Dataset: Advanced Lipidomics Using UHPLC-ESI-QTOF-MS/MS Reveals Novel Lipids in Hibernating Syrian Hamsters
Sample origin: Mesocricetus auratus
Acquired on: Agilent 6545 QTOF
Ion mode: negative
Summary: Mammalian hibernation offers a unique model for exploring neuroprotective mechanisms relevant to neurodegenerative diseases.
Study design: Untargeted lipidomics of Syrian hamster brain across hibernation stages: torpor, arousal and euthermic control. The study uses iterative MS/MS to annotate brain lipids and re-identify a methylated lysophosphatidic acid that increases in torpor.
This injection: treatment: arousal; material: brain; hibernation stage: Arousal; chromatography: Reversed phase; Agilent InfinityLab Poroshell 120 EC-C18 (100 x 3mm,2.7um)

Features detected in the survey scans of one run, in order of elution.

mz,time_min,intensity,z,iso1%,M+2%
517.297,5.33,9.7e2,-,-,-
282.954,5.34,6.7e2,-,-,-
905.517,5.34,1.3e3,1,78,-
841.501,5.34,1.1e3,1,58,-
938.484,5.37,2.3e3,2,120,-
949.475,5.37,1.3e3,2,80,-
439.320,5.37,8.8e2,-,-,-
430.982,5.37,7.0e2,-,-,-
693.971,5.37,6.9e2,-,-,-
999.482,5.41,3.0e3,1,56,-
767.485,5.42,2.1e3,1,47,-
1542.850,5.42,1.3e3,1,80,38
1062.465,5.42,1.3e3,2,107,-
800.935,5.42,7.5e2,-,-,-
425.362,5.43,3.4e3,1,38,-
1040.482,5.43,2.0e3,2,100,-
395.313,5.43,1.9e3,-,-,-
1051.473,5.43,1.6e3,-,-,-
970.474,5.43,1.4e3,-,-,-
1052.971,5.43,8.5e2,-,-,-
1081.480,5.43,6.9e2,2,95,-
1081.982,5.43,6.7e2,-,-,-
999.983,5.44,3.1e3,1,33,-
571.416,5.44,7.0e2,-,-,-
149.009,5.45,4.6e3,-,-,-
150.009,5.45,6.8e2,-,-,-
943.221,5.46,8.2e2,1,80,55
854.497,5.47,6.8e2,-,-,-
148.982,5.48,6.9e2,-,-,-
817.501,5.49,1.3e3,1,50,-
881.516,5.49,1.2e3,1,52,-
1021.463,5.50,1.1e3,2,93,-
172.002,5.50,6.9e2,-,-,-
969.471,5.51,2.2e3,2,98,-
1051.974,5.51,2.0e3,2,66,-
1053.458,5.51,6.7e2,2,88,-
743.486,5.51,6.6e2,-,-,-
468.282,5.52,4.4e3,-,-,-
1010.472,5.52,2.2e3,2,110,-
939.463,5.52,8.7e2,1,66,-
